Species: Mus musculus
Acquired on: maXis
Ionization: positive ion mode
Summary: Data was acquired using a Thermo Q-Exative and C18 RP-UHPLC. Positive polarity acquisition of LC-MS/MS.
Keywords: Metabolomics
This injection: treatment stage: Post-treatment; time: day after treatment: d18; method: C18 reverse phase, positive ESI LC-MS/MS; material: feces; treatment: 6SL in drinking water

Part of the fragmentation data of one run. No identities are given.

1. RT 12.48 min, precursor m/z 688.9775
688.9829: 100
685.7150: 10
652.1819: 10
598.4280: 9
562.3802: 9
484.6690: 9
431.2994: 11
417.1328: 9
327.8904: 9
221.0103: 9

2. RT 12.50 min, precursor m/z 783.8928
783.8918: 100
699.9804: 2
621.4401: 3
583.4127: 3
496.3431: 2
467.3197: 4
438.3012: 4
409.2813: 2
322.2130: 3
186.1289: 2

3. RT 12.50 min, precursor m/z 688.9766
688.9819: 100
686.2655: 12
684.8975: 12
569.3959: 12
555.3755: 13
554.3762: 11
477.6916: 13
424.2833: 17
406.2647: 11
148.9834: 16

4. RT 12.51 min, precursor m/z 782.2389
641.9512: 53
582.4063: 60
563.3909: 58
525.3536: 57
496.3400: 62
467.3137: 71
438.2956: 56
409.2769: 100
343.2314: 53
117.0927: 56

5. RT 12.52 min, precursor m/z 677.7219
677.7208: 100
675.8750: 13
674.7075: 13
663.2114: 13
640.9462: 13
490.8330: 13
396.2828: 15
245.1717: 13
139.0802: 12
108.0906: 16

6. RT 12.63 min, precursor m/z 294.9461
254.2894: 16
185.9671: 10
158.9664: 16
133.9743: 15
119.9579: 17
117.9633: 60
116.9732: 21
115.9667: 100
91.0538: 12
90.9777: 29

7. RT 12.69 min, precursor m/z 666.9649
666.9720: 100
598.8718: 16
576.4192: 17
552.0462: 17
467.3240: 20
381.2562: 18
248.1696: 19
158.9710: 22
155.0711: 17
90.9812: 19

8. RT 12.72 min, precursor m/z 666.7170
666.7180: 100
663.9503: 7
446.7992: 7
439.2810: 8
435.9613: 7
421.9461: 7
395.2513: 7
387.2689: 7
324.0468: 7
158.9763: 7

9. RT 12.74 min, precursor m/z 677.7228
677.7193: 100
664.4291: 6
620.2490: 6
610.3963: 8
583.8985: 10
554.3840: 6
509.0069: 8
496.8495: 6
430.2921: 8
409.2722: 9

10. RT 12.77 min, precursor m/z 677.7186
677.7170: 100
674.2944: 7
585.3992: 8
583.9277: 7
576.4112: 9
554.4047: 12
496.3341: 9
489.3222: 7
432.2647: 12
409.2809: 9

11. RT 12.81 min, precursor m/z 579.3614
579.3616: 100
577.3441: 16
577.2916: 13
373.2421: 23
359.1749: 19
327.2384: 26
273.0952: 13
227.0300: 14
221.0521: 12
90.9779: 15

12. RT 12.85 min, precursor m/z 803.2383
803.2338: 100
784.2249: 16
783.5649: 14
621.4317: 9
583.4100: 9
554.3673: 9
553.8821: 9
447.2982: 11
389.2584: 9
380.2484: 9

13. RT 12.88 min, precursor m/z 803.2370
803.2372: 100
783.8882: 12
738.5093: 10
720.9064: 8
698.4998: 10
626.9247: 9
583.9012: 8
467.3151: 9
380.2534: 11
243.9492: 9

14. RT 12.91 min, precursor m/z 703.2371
703.2376: 100
692.3299: 16
671.4567: 16
666.4795: 17
584.8871: 19
507.6750: 17
502.3365: 15
489.0058: 15
438.7950: 18
158.9771: 15

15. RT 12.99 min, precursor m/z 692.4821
692.4824: 100
678.2122: 36
677.4608: 32
656.1947: 40
655.4362: 59
577.3890: 33
496.3466: 41
438.3045: 33
400.2659: 31
186.1299: 33

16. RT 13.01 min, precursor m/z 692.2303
692.2288: 100
655.9487: 13
648.1009: 12
634.9391: 13
594.6437: 12
421.2791: 19
415.9589: 20
389.2610: 13
373.2462: 18
99.0805: 12

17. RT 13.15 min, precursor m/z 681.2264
681.2223: 100
678.9887: 23
678.4863: 20
547.8948: 19
545.9142: 22
496.8403: 21
488.8347: 20
389.0889: 19
271.1638: 20
123.0491: 20

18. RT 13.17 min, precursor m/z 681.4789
681.4731: 100
612.4300: 11
439.7798: 12
378.9071: 12
373.2362: 11
351.2355: 12
315.1971: 18
223.1772: 12
194.0621: 13
101.1036: 13

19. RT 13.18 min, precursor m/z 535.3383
535.3374: 100
533.3595: 11
354.1902: 12
302.2370: 13
301.2212: 14
263.0663: 11
243.1343: 11
181.1331: 11
179.0016: 14
174.1123: 11

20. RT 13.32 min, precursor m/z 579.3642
579.3633: 100
577.3248: 10
437.2137: 10
376.2556: 11
373.2375: 18
346.0945: 11
343.2289: 10
255.0624: 16
155.0371: 11
124.9016: 10

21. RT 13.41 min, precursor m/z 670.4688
670.4720: 100
668.4213: 30
667.4208: 24
554.3878: 18
525.8909: 23
517.3344: 14
516.3626: 17
504.8337: 16
504.3464: 15
421.2927: 14

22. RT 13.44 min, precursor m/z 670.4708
670.4694: 100
668.4213: 17
667.8099: 12
667.4648: 25
667.4228: 21
446.2979: 15
389.2628: 19
387.2442: 14
373.2429: 14
287.1250: 11

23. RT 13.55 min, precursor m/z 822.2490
822.2508: 100
699.5059: 13
553.8636: 13
525.8607: 16
525.3696: 15
496.3396: 32
438.3007: 16
371.2461: 13
195.1546: 13
187.1295: 14

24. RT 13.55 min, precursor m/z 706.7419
706.7451: 100
693.4946: 18
670.6911: 22
631.5494: 18
577.9047: 18
540.3881: 18
467.8066: 18
255.1671: 17
162.9974: 29
157.1049: 18

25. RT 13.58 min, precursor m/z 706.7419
706.7461: 100
625.4385: 14
597.4259: 16
577.3893: 26
492.6577: 16
467.3230: 18
437.1953: 22
377.9279: 16
359.2320: 14
345.2229: 15

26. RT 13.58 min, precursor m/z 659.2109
659.2127: 100
525.3099: 13
467.3289: 12
456.1754: 12
429.9705: 14
409.2829: 13
344.7170: 13
280.1680: 12
278.1982: 17
267.1817: 13

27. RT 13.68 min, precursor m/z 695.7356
695.7289: 100
692.1633: 18
690.9923: 15
670.7004: 16
659.2332: 16
659.0543: 15
460.2989: 19
430.7705: 14
327.2459: 16
166.1365: 15

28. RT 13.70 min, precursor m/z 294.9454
252.9779: 13
158.9686: 15
135.9731: 15
133.9781: 19
125.9644: 12
119.9581: 21
117.9629: 54
116.9721: 23
115.9657: 100
98.9637: 13

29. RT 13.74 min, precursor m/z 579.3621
579.3559: 100
373.3036: 9
343.2213: 9
343.1677: 10
335.1573: 10
328.2431: 14
327.2425: 25
194.1277: 11
161.8516: 9
159.9981: 9

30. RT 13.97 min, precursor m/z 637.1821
637.1807: 100
622.1655: 34
613.2425: 22
516.8412: 29
467.2439: 22
437.1879: 22
380.2603: 23
235.0163: 23
226.9510: 28
205.0044: 21
